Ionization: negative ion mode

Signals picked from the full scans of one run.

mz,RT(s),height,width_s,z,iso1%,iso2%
431.196,263,1.5e2,5,1,28,-
402.088,264,1.7e2,3,-,-,-
475.173,264,1.7e2,3,-,-,-
431.190,264,1.4e2,4,1,30,-
480.099,264,1.2e2,3,-,-,-
521.199,266,1.4e2,3,-,-,-
329.137,266,1.1e2,3,-,-,-
617.263,267,1.3e2,4,-,-,-
797.321,268,4.5e2,3,-,-,-
813.318,268,2.3e2,2,1,46,-
480.036,270,4.8e3,2,-,-,-
446.036,270,2.1e3,3,-,-,-
481.054,270,1.8e3,3,-,-,-
478.056,270,1.8e3,4,-,-,-
482.061,270,1.3e3,4,-,-,-
958.138,270,2.2e2,3,1,44,37
1011.047,270,2.1e2,3,1,42,-
358.026,270,2.0e2,4,1,13,-
1008.048,270,1.7e2,3,1,48,-
578.976,270,1.6e2,4,-,-,-
955.137,270,1.4e2,3,1,47,33
557.021,270,1.3e2,4,-,-,-
1014.049,270,1.2e2,3,-,-,-
980.109,270,1.2e2,4,1,49,68
560.019,270,9.0e1,3,-,-,-
479.059,271,1.3e3,4,-,-,-
450.068,271,2.1e2,5,1,29,-
509.054,271,1.9e2,4,-,-,-
575.979,271,1.4e2,4,1,55,-
464.070,272,2.2e2,4,-,-,-
431.189,274,9.4e2,3,1,23,6
530.108,274,3.1e2,3,1,26,-
510.054,274,1.9e2,4,1,36,65
485.110,274,1.4e2,3,-,-,-
753.224,275,2.7e2,5,1,40,-
578.157,277,1.9e3,4,1,25,5
677.079,277,2.3e2,4,1,36,-
1155.321,277,1.4e2,3,1,66,-
676.074,277,2.8e2,4,-,-,-
959.377,278,1.8e2,4,1,55,-
975.377,279,1.3e2,4,1,45,-
565.191,280,2.4e2,5,1,35,-
329.138,282,4.6e2,3,1,23,-
521.199,282,4.5e2,4,1,31,-
620.121,282,1.3e2,4,-,-,-
359.149,282,2.1e2,4,1,25,-
717.276,283,1.6e2,9,-,-,-
781.296,283,1.6e2,2,1,39,15
454.015,284,1.2e2,4,-,-,-
207.010,286,1.7e2,4,-,-,-
855.333,287,1.1e2,5,1,41,-
533.164,287,1.5e2,4,-,-,-
341.105,288,1.3e2,4,1,20,-
389.124,289,2.3e2,5,1,22,-
753.226,289,1.9e2,5,-,-,-
965.337,292,1.2e2,4,-,-,-
965.332,292,1.1e2,3,1,58,-
703.107,293,5.1e2,10,1,37,-
510.192,293,2.8e2,4,-,-,-
505.134,293,1.3e2,4,-,-,-
732.057,293,2.3e3,9,1,62,20
701.127,293,3.2e2,5,-,-,-
737.069,293,1.1e2,8,-,-,-
394.971,293,1.1e2,3,-,-,-
223.034,294,2.5e3,3,-,-,-
164.038,294,1.1e3,4,-,-,-
224.061,294,1.1e3,6,-,-,-
340.076,294,7.8e2,4,1,20,-
223.411,294,7.7e2,3,-,-,-
179.067,294,6.2e2,4,-,-,-
438.988,294,5.9e2,6,-,-,-
1019.231,294,4.8e2,3,1,47,19
149.022,294,2.9e2,9,-,-,-
225.056,294,2.5e2,3,-,-,-
741.064,294,2.0e2,8,1,47,-
309.103,294,1.6e2,3,-,-,-
747.196,294,1.3e2,3,-,-,-
371.067,294,1.3e2,4,-,-,-
239.059,294,1.1e2,3,-,-,-
339.065,294,4.1e3,3,-,-,-
679.144,294,3.6e3,4,1,26,9
427.099,294,1.0e3,9,1,25,-
208.031,294,7.6e2,3,-,-,-
115.001,294,6.3e2,5,1,9,-
222.052,294,4.1e2,5,-,-,-
223.513,294,4.0e2,4,-,-,-
517.134,294,3.9e2,8,1,33,7
1017.215,294,3.1e2,3,1,53,-
711.139,294,2.9e2,4,1,40,-
561.125,294,2.6e2,5,1,37,27
223.292,294,2.2e2,3,-,-,-
165.052,294,2.1e2,10,-,-,-
1073.147,294,2.0e2,5,1,55,58
1357.300,294,1.6e2,4,1,62,-
338.066,294,1.5e2,5,-,-,-
163.039,294,1.4e2,5,-,-,-
166.064,294,1.4e2,4,-,-,-
209.043,294,1.4e2,5,1,21,-
147.044,294,1.3e2,5,1,15,-
665.137,294,1.3e2,8,-,-,-
